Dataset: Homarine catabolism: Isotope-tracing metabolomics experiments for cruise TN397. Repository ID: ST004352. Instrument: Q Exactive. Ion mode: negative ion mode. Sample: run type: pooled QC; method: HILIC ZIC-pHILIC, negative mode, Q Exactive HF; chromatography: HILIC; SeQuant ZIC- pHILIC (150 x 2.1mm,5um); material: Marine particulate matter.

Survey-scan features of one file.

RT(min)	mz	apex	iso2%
3.81	84.0191	2.3e5	-
3.81	104.0242	1.6e5	-
3.81	172.9572	1.0e5	-
3.81	61.0271	9.7e4	-
3.81	150.0299	7.1e4	-
3.81	128.0342	6.4e4	-
3.81	96.0191	5.7e4	-
3.81	83.0432	5.4e4	-
3.87	61.0359	1.5e5	-
3.87	152.0378	5.7e4	-
3.87	200.0572	5.5e4	-
3.89	101.0345	7.8e4	-
3.89	187.1083	7.5e4	-
3.89	134.0543	6.7e4	-
3.89	116.0342	5.3e4	-
3.90	134.0461	1.6e5	-
3.90	215.0923	9.9e4	-
3.90	248.7664	8.3e4	-
3.90	176.0570	6.7e4	-
3.90	164.0569	6.2e4	-
3.92	207.0658	3.5e5	-
3.92	211.0971	1.3e5	-
3.92	188.0572	9.6e4	-
3.92	163.0755	6.3e4	-
3.93	61.0174	5.1e5	-
3.93	122.0348	4.3e5	-
3.93	96.0192	5.0e4	-
3.95	143.0353	7.0e4	-
3.95	151.0504	6.3e4	-
3.95	158.0351	5.9e4	-
3.95	230.1046	5.8e4	-
3.95	191.0566	5.7e4	-
3.96	135.9699	8.6e4	-
3.96	137.0710	5.8e4	-
3.98	72.9919	9.1e4	-
3.98	222.9696	5.7e4	-
3.98	242.1043	5.0e4	-
3.99	187.0731	6.8e4	-
4.01	249.0979	7.8e4	-
4.02	221.1543	5.5e4	-
4.04	164.0651	5.8e4	-
4.05	82.9598	8.7e4	-
4.05	208.1100	7.9e4	-
4.07	113.0233	4.9e4	-
4.08	68.0242	8.2e4	-
4.08	248.7662	7.8e4	-
4.10	229.0843	6.7e4	-
4.13	61.0270	1.2e5	-
4.13	214.0807	9.4e4	-
4.14	137.9396	4.3e5	-
4.14	213.0735	9.5e4	-
4.14	117.0910	6.9e4	-
4.14	171.1383	6.2e4	-
4.14	91.0388	6.0e4	-
4.16	169.0512	1.0e5	-
4.16	95.9749	7.8e4	-
4.16	132.0386	5.5e4	-
4.17	111.0189	2.6e5	-
4.19	99.0188	3.3e5	-
4.19	61.0359	1.2e5	-
4.19	201.0888	8.1e4	-
4.19	85.0031	6.6e4	-
4.21	110.0348	6.0e5	-
4.21	123.0553	5.1e5	-
4.21	76.9868	3.4e5	-
4.21	94.0399	1.2e5	-
4.21	134.0544	6.8e4	-
4.22	110.0429	1.5e5	-
4.22	213.0890	1.2e5	-
4.22	336.3276	7.2e4	-
4.22	293.1761	6.5e4	-
4.24	96.0555	4.8e5	-
4.24	135.0553	1.9e5	-
4.24	76.0027	1.8e5	-
4.24	155.0354	9.6e4	-
4.24	80.0242	8.9e4	-
4.24	227.1047	6.4e4	-
4.24	228.0886	5.8e4	-
4.25	99.0552	5.0e4	-
4.27	179.0568	6.5e4	-
4.28	86.0235	3.9e5	-
4.28	61.9613	3.5e5	-
4.28	62.0124	2.7e5	-
4.28	116.9333	6.5e4	-
4.28	139.9371	6.4e4	-
4.28	222.0628	6.4e4	-
4.28	108.0442	5.3e4	-
4.30	61.0010	5.3e5	-
4.30	284.2677	1.4e5	-
4.30	117.0193	1.2e5	-
4.30	62.0132	1.1e5	-
4.30	141.0006	1.1e5	-
4.31	209.9486	4.8e5	-
4.31	273.0764	1.3e5	-
4.33	62.9842	3.1e5	-
4.33	225.0890	1.2e5	-
4.33	84.0443	1.2e5	-
4.33	61.0271	1.0e5	-
4.33	143.0353	7.0e4	-
4.36	283.2643	6.1e5	-
